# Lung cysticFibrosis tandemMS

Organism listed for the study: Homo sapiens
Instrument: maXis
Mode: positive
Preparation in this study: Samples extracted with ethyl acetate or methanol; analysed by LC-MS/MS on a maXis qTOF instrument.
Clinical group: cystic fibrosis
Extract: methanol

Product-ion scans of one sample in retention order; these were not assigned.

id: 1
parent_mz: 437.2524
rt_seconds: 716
mz: [116.003, 236.982, 289.295, 291.166, 321.849, 365.126, 367.140, 397.956, 400.711, 432.352, 434.128, 434.274, 435.190, 435.253, 435.381, 435.431]
RelativeIntensity: [554, 648, 702, 607, 527, 607, 837, 769, 662, 540, 662, 999, 392, 472, 567, 675]

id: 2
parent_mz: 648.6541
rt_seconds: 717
mz: [129.983, 157.137, 158.963, 214.114, 244.825, 252.267, 262.261, 264.267, 265.270, 266.278, 269.090, 282.277, 283.284, 341.294, 378.894, 420.883, 447.907, 479.698, 483.370, 612.607, 613.604, 630.616, 631.621, 632.632, 633.641, 634.633, 645.543, 645.590]
RelativeIntensity: [105, 62, 66, 63, 59, 163, 108, 999, 163, 64, 62, 269, 63, 66, 62, 63, 59, 63, 59, 106, 59, 697, 426, 131, 80, 74, 158, 72]

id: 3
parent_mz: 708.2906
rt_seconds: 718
mz: [190.126, 226.947, 315.052, 316.065, 339.290, 344.063, 383.074, 385.083, 399.075, 415.106, 435.109, 477.154, 611.166, 639.405, 639.490, 651.203, 652.212, 653.202, 662.477, 667.236, 667.736, 668.241, 668.743, 669.225, 670.232, 671.214, 685.253, 706.554]
RelativeIntensity: [90, 92, 104, 132, 99, 86, 198, 104, 155, 88, 110, 108, 158, 103, 139, 361, 213, 439, 88, 999, 94, 639, 99, 812, 282, 199, 107, 107]

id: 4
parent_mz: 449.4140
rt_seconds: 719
mz: [141.163, 158.963, 176.065, 205.151, 226.948, 242.924, 290.118, 294.165, 298.707, 310.852, 333.365, 349.134, 372.731, 381.296, 382.228, 382.308, 393.209, 407.331, 408.332, 419.917, 437.231, 445.280, 446.245, 447.176, 447.220, 447.271, 447.384]
RelativeIntensity: [669, 425, 553, 520, 319, 478, 595, 457, 436, 616, 414, 520, 467, 999, 446, 297, 446, 595, 361, 871, 404, 404, 319, 361, 457, 542, 680]

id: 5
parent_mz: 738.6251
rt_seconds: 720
mz: [129.991, 184.070, 217.126, 226.949, 237.108, 311.301, 349.185, 417.109, 430.915, 440.402, 442.254, 469.926, 471.326, 519.122, 660.646, 667.526, 669.532, 670.609, 671.612, 672.555, 672.624, 688.245, 693.689, 718.199, 734.607, 735.168, 735.564, 736.477]
RelativeIntensity: [107, 149, 98, 117, 101, 103, 98, 94, 172, 90, 96, 153, 94, 96, 90, 126, 136, 999, 479, 98, 165, 98, 119, 94, 100, 96, 149, 128]

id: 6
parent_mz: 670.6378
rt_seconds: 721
mz: [117.089, 187.142, 226.948, 272.121, 283.255, 290.145, 309.220, 391.222, 401.941, 420.223, 430.912, 469.307, 469.953, 473.735, 533.035, 537.917, 601.518, 605.437, 606.436, 631.120, 636.881, 666.411, 667.220, 667.404, 667.752, 668.231, 668.406, 668.596]
RelativeIntensity: [308, 308, 465, 345, 314, 339, 314, 371, 691, 383, 320, 327, 339, 383, 308, 320, 345, 327, 314, 308, 352, 320, 365, 760, 377, 496, 999, 390]

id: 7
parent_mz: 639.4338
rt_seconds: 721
mz: [173.079, 200.096, 213.007, 214.117, 217.053, 226.948, 228.957, 303.103, 362.925, 366.965, 379.906, 390.353, 427.220, 430.303, 432.907, 449.412, 473.199, 474.211, 515.236, 553.292, 569.318, 570.316, 574.513, 574.689, 595.575, 636.377, 637.380, 637.483]
RelativeIntensity: [311, 263, 335, 299, 407, 293, 353, 275, 329, 377, 299, 401, 341, 383, 335, 341, 999, 581, 443, 467, 592, 299, 281, 287, 269, 287, 401, 652]

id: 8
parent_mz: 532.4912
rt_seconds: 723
mz: [154.898, 200.949, 210.113, 223.023, 226.947, 227.073, 254.100, 288.149, 303.114, 306.211, 331.134, 332.138, 334.142, 347.137, 349.178, 366.131, 375.748, 378.902, 391.198, 399.235, 461.072, 505.514, 505.559, 529.328, 529.467, 529.818, 530.270, 530.310]
RelativeIntensity: [737, 861, 737, 937, 845, 999, 861, 891, 814, 784, 814, 707, 630, 630, 768, 768, 768, 722, 676, 768, 646, 753, 630, 646, 661, 691, 799, 784]

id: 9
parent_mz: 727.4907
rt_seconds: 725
mz: [108.082, 129.990, 136.006, 148.086, 180.109, 184.074, 255.928, 323.000, 369.195, 400.457, 421.419, 440.140, 482.217, 525.302, 583.769, 619.542, 642.366, 651.866, 657.384, 657.491, 670.667, 680.377, 689.097, 709.404, 711.382, 723.497, 724.493, 725.683]
RelativeIntensity: [694, 624, 666, 735, 874, 680, 944, 708, 666, 680, 902, 638, 777, 999, 652, 652, 819, 860, 749, 902, 708, 902, 791, 666, 680, 708, 985, 944]

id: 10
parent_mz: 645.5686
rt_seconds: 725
mz: [116.084, 158.961, 164.915, 238.242, 252.270, 264.268, 265.269, 270.981, 282.279, 341.309, 359.134, 440.228, 441.347, 443.963, 448.447, 519.196, 602.329, 612.604, 629.563, 630.620, 631.466, 631.618, 632.620, 642.346, 642.406, 642.465, 643.366, 643.532]
RelativeIntensity: [43, 49, 37, 41, 108, 695, 112, 45, 246, 57, 39, 39, 55, 37, 41, 44, 43, 133, 48, 999, 49, 325, 41, 44, 40, 55, 46, 169]

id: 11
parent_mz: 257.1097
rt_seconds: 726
mz: [129.991, 149.125, 151.143, 166.159, 184.101, 185.088, 187.058, 188.864, 189.085, 191.104, 195.978, 197.094, 203.922, 239.154, 240.154, 255.182]
RelativeIntensity: [999, 740, 851, 777, 758, 907, 740, 814, 796, 796, 814, 832, 888, 796, 832, 740]

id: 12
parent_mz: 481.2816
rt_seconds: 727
mz: [124.830, 141.132, 227.203, 229.096, 272.158, 283.174, 309.116, 312.005, 314.110, 343.202, 349.358, 373.209, 379.903, 420.383, 435.366, 436.272, 438.346, 439.127, 439.347, 440.350, 441.297, 443.308, 446.849, 451.859, 452.303, 467.758, 478.224, 479.770]
RelativeIntensity: [331, 324, 253, 303, 387, 295, 380, 246, 408, 317, 359, 331, 253, 436, 380, 274, 887, 295, 310, 345, 999, 366, 288, 260, 295, 267, 394, 408]

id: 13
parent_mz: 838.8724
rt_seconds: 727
mz: [120.071, 158.962, 165.089, 184.069, 200.953, 226.951, 298.337, 300.992, 318.206, 337.133, 362.923, 363.924, 387.115, 430.915, 431.936, 468.434, 476.855, 564.899, 566.895, 567.885, 600.193, 668.300, 702.862, 771.503, 820.544, 835.637, 836.648, 836.912]
RelativeIntensity: [120, 209, 97, 112, 93, 999, 122, 100, 110, 130, 175, 95, 91, 112, 114, 118, 102, 97, 402, 100, 97, 93, 315, 126, 108, 169, 97, 114]

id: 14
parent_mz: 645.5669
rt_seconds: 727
mz: [177.903, 200.846, 216.020, 226.945, 234.116, 252.267, 263.185, 264.269, 265.272, 282.279, 303.195, 347.179, 359.354, 362.934, 443.256, 449.291, 457.846, 512.284, 557.260, 612.610, 613.604, 630.620, 631.619, 632.633, 643.341, 643.379, 643.528, 643.725]
RelativeIntensity: [43, 42, 48, 46, 40, 116, 53, 999, 115, 124, 45, 47, 42, 46, 42, 55, 44, 43, 48, 59, 47, 489, 241, 55, 49, 83, 265, 42]

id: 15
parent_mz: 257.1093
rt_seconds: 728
mz: [107.968, 120.986, 134.087, 147.108, 152.934, 167.086, 187.780, 190.972, 214.039, 214.100, 239.145, 240.157, 255.126, 255.150, 255.196]
RelativeIntensity: [567, 656, 760, 522, 999, 820, 641, 850, 776, 746, 880, 656, 671, 760, 626]

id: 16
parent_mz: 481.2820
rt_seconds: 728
mz: [158.958, 160.099, 189.866, 203.096, 226.950, 233.112, 265.192, 265.958, 275.109, 275.156, 277.083, 277.169, 288.076, 289.188, 307.885, 352.126, 358.083, 438.349, 439.348, 441.300, 442.312, 446.528, 455.252, 477.054, 478.197, 478.279, 478.411, 479.264]
RelativeIntensity: [257, 318, 273, 279, 569, 324, 290, 223, 279, 285, 234, 285, 229, 223, 357, 296, 246, 374, 296, 999, 290, 346, 273, 229, 246, 363, 273, 262]

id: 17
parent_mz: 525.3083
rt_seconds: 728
mz: [120.984, 121.065, 129.984, 210.116, 264.933, 265.959, 315.935, 333.213, 333.242, 351.063, 359.214, 390.960, 391.899, 397.239, 425.132, 439.156, 445.129, 455.303, 459.903, 479.442, 507.347, 510.389, 522.233, 522.348, 522.520, 522.587, 523.267, 523.434]
RelativeIntensity: [638, 846, 610, 624, 832, 652, 763, 874, 583, 832, 735, 916, 597, 860, 694, 597, 818, 610, 555, 583, 694, 763, 597, 652, 652, 999, 610, 763]

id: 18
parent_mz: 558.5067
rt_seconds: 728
mz: [158.963, 179.911, 202.111, 215.097, 226.950, 237.221, 264.267, 265.961, 269.134, 271.151, 289.107, 311.161, 319.904, 352.908, 377.131, 391.164, 393.209, 421.085, 460.279, 473.225, 493.501, 502.353, 515.318, 517.475, 526.338, 543.403, 555.298, 556.418]
RelativeIntensity: [427, 398, 405, 427, 999, 311, 333, 355, 383, 369, 514, 340, 347, 586, 391, 405, 434, 333, 340, 326, 376, 347, 318, 355, 340, 340, 500, 376]

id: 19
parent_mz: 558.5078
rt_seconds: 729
mz: [150.932, 216.921, 235.102, 297.250, 309.926, 341.044, 355.021, 356.897, 357.021, 364.180, 369.905, 385.021, 415.245, 419.913, 420.879, 450.994, 453.292, 469.190, 494.367, 505.402, 513.359, 514.058, 522.800, 537.301, 545.077, 551.393, 555.279, 556.313]
RelativeIntensity: [725, 666, 535, 583, 559, 642, 559, 630, 606, 618, 571, 583, 713, 725, 571, 666, 701, 535, 583, 606, 725, 547, 761, 761, 618, 690, 999, 654]

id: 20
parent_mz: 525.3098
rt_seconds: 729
mz: [177.928, 178.162, 184.982, 252.881, 253.143, 253.882, 268.259, 284.913, 305.157, 311.196, 347.125, 361.096, 364.203, 391.899, 417.738, 459.198, 483.842, 488.228, 504.329, 507.430, 508.497, 515.010, 522.311, 522.589, 523.213, 523.292, 523.355, 523.609]
RelativeIntensity: [365, 325, 349, 439, 398, 439, 374, 585, 382, 496, 365, 333, 504, 333, 512, 479, 382, 341, 423, 423, 365, 423, 463, 999, 431, 707, 463, 382]

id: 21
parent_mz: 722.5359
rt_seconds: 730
mz: [122.095, 135.000, 149.097, 185.109, 197.973, 209.116, 247.207, 307.148, 311.290, 362.258, 414.241, 449.348, 539.268, 583.267, 591.328, 597.265, 612.600, 653.567, 655.506, 656.974, 657.363, 658.387, 665.702, 672.784, 685.424, 686.419, 702.873, 705.491]
RelativeIntensity: [500, 563, 563, 468, 510, 638, 988, 553, 531, 468, 478, 542, 521, 489, 500, 500, 574, 999, 510, 574, 819, 510, 563, 872, 531, 478, 563, 563]

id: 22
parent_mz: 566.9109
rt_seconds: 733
mz: [122.095, 158.964, 160.964, 173.079, 226.952, 227.958, 247.103, 264.234, 292.300, 294.939, 333.159, 362.923, 376.193, 400.191, 430.914, 431.911, 432.047, 464.356, 472.247, 481.266, 497.195, 497.257, 511.343, 547.321, 548.544, 549.342, 563.335, 565.339]
RelativeIntensity: [170, 750, 140, 150, 999, 147, 157, 218, 184, 153, 157, 805, 184, 218, 825, 147, 153, 174, 143, 140, 150, 174, 211, 225, 157, 160, 198, 320]

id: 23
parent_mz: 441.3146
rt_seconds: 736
mz: [122.082, 170.095, 203.133, 215.088, 217.103, 263.940, 265.056, 265.954, 275.110, 283.224, 286.178, 325.063, 352.869, 364.204, 369.348, 374.193, 376.224, 376.274, 379.209, 381.301, 403.277, 405.782, 406.211, 419.046, 437.237, 438.240, 439.235, 439.329]
RelativeIntensity: [220, 239, 239, 292, 292, 229, 277, 268, 215, 244, 258, 244, 387, 244, 225, 263, 220, 335, 249, 320, 234, 339, 229, 277, 999, 335, 492, 449]

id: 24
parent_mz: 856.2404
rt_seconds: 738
mz: [139.875, 158.978, 167.053, 217.118, 226.061, 226.951, 243.939, 265.967, 283.050, 291.231, 292.227, 317.174, 339.038, 357.067, 373.097, 427.296, 430.912, 436.953, 441.305, 650.921, 688.356, 819.238, 822.481, 844.317, 852.784, 853.553, 853.604, 854.602]
RelativeIntensity: [296, 290, 302, 290, 285, 767, 337, 418, 331, 302, 279, 285, 319, 511, 285, 296, 337, 348, 279, 319, 343, 348, 302, 290, 337, 290, 517, 999]

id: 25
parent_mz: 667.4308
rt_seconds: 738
mz: [129.993, 133.100, 184.109, 188.987, 226.951, 264.270, 283.272, 311.295, 320.773, 325.982, 362.936, 443.226, 469.941, 478.084, 501.306, 551.292, 595.382, 599.340, 602.598, 603.523, 623.353, 633.027, 647.439, 657.220, 663.463, 664.424, 664.744, 665.502]
RelativeIntensity: [565, 663, 554, 565, 521, 608, 532, 521, 500, 543, 630, 576, 510, 500, 500, 576, 565, 500, 652, 554, 999, 565, 510, 532, 532, 652, 521, 858]

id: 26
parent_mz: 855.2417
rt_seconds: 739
mz: [138.069, 176.954, 203.181, 211.202, 225.060, 226.950, 226.977, 269.010, 281.052, 285.010, 292.962, 299.056, 299.103, 313.930, 357.068, 359.033, 361.024, 371.103, 416.038, 429.091, 447.111, 505.095, 583.875, 688.375, 690.372, 719.850, 851.617, 852.064]
RelativeIntensity: [520, 500, 520, 663, 530, 846, 601, 510, 836, 775, 581, 764, 520, 500, 581, 755, 489, 999, 520, 561, 744, 520, 489, 877, 693, 510, 540, 612]

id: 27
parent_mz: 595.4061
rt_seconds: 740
mz: [149.042, 160.003, 184.115, 186.023, 189.091, 226.957, 248.033, 291.231, 303.139, 321.055, 324.296, 340.362, 353.127, 394.876, 429.227, 430.911, 456.951, 468.308, 511.217, 525.281, 526.294, 541.276, 555.448, 592.400, 593.296, 593.374, 593.655, 593.887]
RelativeIntensity: [321, 256, 416, 268, 416, 327, 291, 262, 256, 333, 274, 244, 268, 280, 297, 303, 256, 381, 262, 999, 369, 262, 339, 291, 303, 303, 345, 256]

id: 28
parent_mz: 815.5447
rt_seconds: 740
mz: [117.068, 129.988, 184.072, 185.069, 226.945, 282.043, 283.043, 297.193, 339.291, 341.162, 344.976, 356.064, 357.075, 371.124, 379.197, 381.298, 407.306, 413.279, 422.875, 497.256, 610.914, 651.912, 676.864, 744.606, 745.645, 785.350, 803.704, 812.039]
RelativeIntensity: [607, 484, 999, 515, 504, 597, 546, 546, 494, 649, 577, 546, 504, 679, 577, 484, 474, 546, 536, 556, 515, 504, 494, 474, 865, 504, 494, 494]

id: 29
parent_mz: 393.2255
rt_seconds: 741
mz: [120.053, 129.988, 141.163, 158.969, 167.032, 184.101, 187.001, 221.964, 245.212, 264.985, 279.144, 306.365, 311.179, 325.063, 327.043, 347.230, 391.194, 391.285]
RelativeIntensity: [483, 641, 494, 536, 578, 494, 505, 420, 441, 505, 526, 389, 505, 610, 631, 463, 999, 831]

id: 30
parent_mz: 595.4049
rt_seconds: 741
mz: [98.035, 188.039, 200.101, 232.975, 243.113, 259.072, 272.158, 315.140, 349.239, 358.072, 372.355, 410.186, 442.276, 468.364, 506.424, 510.272, 525.285, 526.298, 539.237, 551.325, 556.466, 559.304, 563.528, 581.300, 591.491, 592.506, 593.354, 593.412]
RelativeIntensity: [438, 485, 428, 466, 428, 533, 485, 485, 504, 476, 637, 419, 447, 476, 457, 523, 999, 581, 457, 457, 419, 438, 466, 542, 923, 619, 828, 476]

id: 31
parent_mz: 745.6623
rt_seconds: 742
mz: [95.087, 97.099, 127.107, 155.141, 226.953, 239.020, 239.242, 255.937, 313.278, 337.980, 362.940, 369.221, 369.356, 373.238, 381.311, 439.382, 442.388, 465.387, 467.408, 468.412, 489.389, 490.393, 552.511, 577.517, 634.940, 741.661, 743.612, 743.955]
RelativeIntensity: [407, 227, 241, 256, 232, 294, 516, 336, 227, 241, 312, 265, 241, 232, 246, 251, 237, 260, 421, 284, 611, 473, 464, 241, 327, 265, 999, 270]

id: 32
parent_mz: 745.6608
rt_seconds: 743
mz: [109.097, 156.143, 158.963, 184.082, 222.221, 226.959, 227.952, 239.232, 240.236, 290.749, 307.253, 369.347, 430.920, 467.408, 467.464, 469.934, 489.381, 490.385, 491.385, 551.495, 573.477, 574.495, 605.540, 728.655, 741.461, 743.421, 743.538, 743.619]
RelativeIntensity: [184, 192, 227, 208, 188, 227, 204, 212, 219, 180, 180, 223, 325, 529, 239, 251, 188, 172, 208, 255, 306, 235, 243, 212, 188, 278, 188, 999]

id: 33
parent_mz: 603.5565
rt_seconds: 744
mz: [109.102, 129.983, 158.971, 226.949, 229.996, 231.931, 264.264, 265.247, 265.961, 284.218, 333.957, 363.069, 401.934, 402.921, 465.972, 523.861, 534.492, 536.251, 537.952, 561.545, 572.602, 584.493, 587.605, 600.323, 600.469, 600.522, 601.520, 601.571]
RelativeIntensity: [349, 325, 452, 309, 325, 452, 293, 404, 428, 286, 381, 301, 999, 325, 412, 349, 341, 325, 333, 357, 349, 293, 317, 301, 309, 333, 555, 301]

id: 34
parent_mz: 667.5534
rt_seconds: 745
mz: [147.086, 158.965, 161.130, 195.059, 226.952, 237.175, 243.936, 247.165, 279.296, 300.284, 304.991, 312.236, 341.296, 361.278, 362.924, 365.294, 369.371, 453.432, 496.277, 511.369, 601.449, 619.568, 628.611, 648.636, 663.499, 664.473, 665.454, 665.512]
RelativeIntensity: [587, 470, 460, 548, 999, 529, 460, 490, 509, 470, 627, 451, 451, 460, 539, 470, 451, 529, 509, 539, 509, 558, 529, 852, 500, 901, 460, 813]

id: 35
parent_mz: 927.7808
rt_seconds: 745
mz: [157.095, 226.952, 253.061, 265.970, 277.136, 300.998, 327.228, 340.299, 362.940, 572.464, 601.523, 602.521, 623.499, 634.448, 634.924, 645.480, 646.527, 648.498, 650.854, 654.549, 671.516, 671.606, 770.273, 770.881, 917.791, 924.696, 924.849, 925.895]
RelativeIntensity: [515, 831, 547, 631, 494, 515, 568, 484, 673, 631, 999, 600, 684, 726, 600, 631, 547, 484, 631, 589, 620, 494, 484, 557, 505, 494, 536, 610]

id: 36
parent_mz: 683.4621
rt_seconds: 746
mz: [118.093, 153.017, 158.964, 165.094, 167.057, 221.087, 263.940, 268.999, 318.223, 341.020, 342.018, 343.005, 356.064, 359.021, 381.307, 401.983, 403.109, 429.083, 430.090, 432.096, 598.321, 604.914, 612.384, 616.561, 623.312, 645.555, 664.451, 681.625]
RelativeIntensity: [481, 500, 790, 681, 500, 527, 536, 545, 527, 472, 681, 509, 481, 545, 617, 527, 590, 999, 536, 500, 490, 500, 472, 818, 490, 708, 590, 536]

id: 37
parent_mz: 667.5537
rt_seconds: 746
mz: [129.986, 155.032, 158.961, 162.900, 184.893, 226.951, 265.963, 268.168, 285.290, 295.785, 298.989, 310.912, 323.952, 331.167, 413.735, 440.206, 441.230, 463.232, 463.279, 493.372, 495.257, 496.276, 503.004, 633.522, 652.609, 664.454, 664.517, 665.514]
RelativeIntensity: [400, 458, 707, 441, 890, 791, 666, 574, 391, 508, 424, 450, 466, 491, 441, 674, 500, 491, 491, 408, 616, 450, 474, 408, 441, 716, 400, 999]

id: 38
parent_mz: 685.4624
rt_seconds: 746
mz: [162.134, 214.989, 221.080, 226.043, 236.982, 239.097, 279.223, 299.065, 326.995, 341.017, 355.066, 357.101, 359.032, 382.174, 429.090, 430.077, 431.088, 533.615, 614.957, 626.406, 647.570, 648.568, 671.068, 676.827, 681.497, 683.434, 683.504, 683.576]
RelativeIntensity: [135, 75, 118, 76, 70, 94, 79, 79, 75, 127, 118, 79, 168, 93, 91, 73, 109, 76, 72, 91, 175, 151, 73, 79, 78, 999, 240, 118]

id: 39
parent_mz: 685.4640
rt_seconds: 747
mz: [147.065, 149.044, 218.918, 221.081, 222.092, 225.042, 239.094, 240.097, 281.052, 299.058, 341.016, 342.018, 343.001, 355.069, 357.059, 359.029, 429.092, 430.081, 431.087, 446.120, 454.419, 496.257, 569.194, 665.458, 681.778, 682.007, 683.435, 683.511]
RelativeIntensity: [73, 69, 56, 106, 59, 56, 81, 64, 106, 73, 97, 79, 101, 77, 59, 61, 164, 152, 77, 54, 55, 84, 67, 68, 62, 61, 999, 75]

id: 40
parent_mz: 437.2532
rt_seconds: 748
mz: [165.014, 199.174, 268.960, 301.208, 312.162, 353.119, 363.206, 377.285, 434.241, 434.983, 435.215, 435.305, 435.361]
RelativeIntensity: [675, 858, 802, 619, 999, 731, 534, 633, 717, 591, 675, 492, 717]

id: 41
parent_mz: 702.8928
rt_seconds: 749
mz: [94.877, 158.961, 177.115, 184.066, 226.951, 227.955, 267.052, 279.120, 294.942, 305.234, 362.930, 429.936, 430.916, 431.917, 439.207, 495.261, 498.903, 551.328, 561.937, 566.888, 566.932, 611.740, 634.859, 663.466, 698.545, 699.409, 699.518, 700.376]
RelativeIntensity: [80, 280, 78, 72, 712, 115, 72, 70, 132, 85, 193, 66, 999, 72, 80, 158, 295, 126, 66, 197, 91, 73, 66, 318, 76, 88, 68, 66]

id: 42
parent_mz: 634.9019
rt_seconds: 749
mz: [158.964, 159.006, 217.112, 226.951, 231.078, 247.209, 291.231, 294.946, 360.379, 362.931, 365.142, 398.362, 422.878, 423.480, 430.912, 433.114, 496.320, 498.904, 502.910, 505.126, 566.888, 569.317, 570.312, 573.241, 591.252, 631.298, 633.275, 633.390]
RelativeIntensity: [403, 94, 77, 999, 83, 88, 112, 112, 92, 276, 96, 92, 88, 81, 686, 90, 86, 171, 83, 85, 127, 188, 88, 88, 103, 94, 121, 186]

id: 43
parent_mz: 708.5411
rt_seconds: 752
mz: [226.961, 383.156, 439.220, 440.224, 495.286, 496.289, 497.292, 551.350, 552.352, 553.353, 607.416, 608.416, 609.425, 643.596, 645.572, 663.479, 664.483, 665.488, 705.164, 706.164, 706.501, 708.541]
RelativeIntensity: [24, 69, 110, 52, 741, 190, 93, 397, 124, 51, 152, 59, 23, 23, 62, 703, 251, 150, 65, 57, 23, 999]
